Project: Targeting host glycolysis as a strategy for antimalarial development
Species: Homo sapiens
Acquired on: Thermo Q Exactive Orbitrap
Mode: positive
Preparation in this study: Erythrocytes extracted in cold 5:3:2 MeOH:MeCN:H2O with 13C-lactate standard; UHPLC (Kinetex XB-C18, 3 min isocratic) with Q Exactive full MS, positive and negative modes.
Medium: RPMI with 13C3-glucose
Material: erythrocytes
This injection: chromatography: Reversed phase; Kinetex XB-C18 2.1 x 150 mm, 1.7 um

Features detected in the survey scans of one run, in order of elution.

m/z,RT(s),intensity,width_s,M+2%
134.060,5,5.6e4,5,-
100.080,7,6.4e4,6,-
131.123,7,5.6e4,7,-
183.113,8,4.7e4,5,-
162.055,9,4.2e4,5,-
153.938,10,6.7e4,18,-
141.952,10,5.8e4,12,-
130.933,10,5.4e4,8,-
190.943,10,5.2e4,10,-
211.206,10,5.0e4,7,-
170.081,11,5.3e4,12,-
116.090,11,4.9e4,6,-
189.066,11,4.7e4,5,-
178.058,12,5.4e4,14,-
349.054,13,5.0e4,16,-
157.061,15,4.5e4,5,-
87.064,16,5.4e4,11,-
158.118,16,5.0e4,3,-
173.117,17,5.1e4,11,-
100.080,18,6.3e4,45,-
99.092,18,6.1e4,46,-
220.118,18,2.5e5,6,-
201.123,18,5.1e4,12,-
155.933,19,6.7e4,14,-
86.033,19,5.1e4,10,-
129.935,20,5.2e4,5,-
131.071,20,5.1e4,14,-
205.928,20,7.1e4,7,-
175.942,20,5.9e4,10,-
159.084,20,5.4e4,10,-
172.097,20,4.8e4,11,-
110.105,21,5.3e4,7,-
146.118,22,5.1e4,8,-
170.961,22,5.1e4,5,-
130.933,22,5.0e4,10,-
97.515,24,7.6e4,10,-
142.959,24,5.8e4,5,-
211.941,25,8.6e4,39,-
114.965,25,8.6e4,50,-
99.014,25,8.0e4,12,-
129.979,25,7.0e4,9,-
88.005,25,5.5e4,3,-
96.962,26,6.0e4,4,-
178.946,26,5.9e4,7,-
116.002,27,5.5e4,7,-
115.059,27,5.5e4,19,-
419.315,28,6.0e4,20,-
79.015,29,6.0e4,8,-
239.106,32,7.1e4,5,-
175.942,32,6.0e4,5,-
86.033,32,5.2e4,5,-
129.053,33,8.6e4,45,-
392.288,34,5.2e4,7,-
201.123,35,5.3e4,5,-
239.089,35,6.7e4,14,-
159.084,35,5.3e4,9,-
157.086,35,4.9e4,6,-
137.071,36,6.1e4,29,-
172.952,37,9.9e4,50,-
245.078,37,9.1e4,41,-
95.061,37,5.8e4,36,-
178.058,37,5.5e4,19,-
175.108,37,5.4e4,13,-
158.003,37,7.4e4,35,-
154.942,38,1.1e5,43,-
129.954,38,6.5e4,28,-
122.097,38,5.9e4,18,-
307.083,38,5.7e4,5,-
149.961,38,5.4e4,3,-
128.971,39,1.0e5,41,-
219.174,39,6.6e4,25,-
131.123,39,6.2e4,25,-
163.050,39,5.2e4,5,-
177.957,40,8.0e4,50,-
88.005,40,7.7e4,29,-
209.190,40,5.8e4,7,-
183.081,40,5.6e4,6,-
189.066,40,5.3e4,7,-
126.103,41,6.8e4,43,-
187.960,41,5.6e4,8,-
232.980,41,5.1e4,4,-
109.020,42,9.7e4,42,-
126.066,42,5.1e4,11,-
195.949,43,1.6e5,44,-
99.014,43,6.2e4,4,-
97.515,43,5.5e4,5,-
112.018,43,2.8e5,33,-
111.522,43,6.9e4,10,-
101.108,43,6.6e4,37,-
98.014,44,1.0e5,42,-
102.536,44,6.6e4,12,-
116.090,44,5.5e4,15,-
117.960,49,2.6e5,43,-
156.991,49,2.1e5,41,-
133.975,49,1.8e5,43,-
118.968,49,1.7e5,43,-
98.962,49,1.5e5,43,-
217.957,49,1.4e5,28,-
303.058,49,1.1e5,29,-
223.944,49,9.7e4,45,-
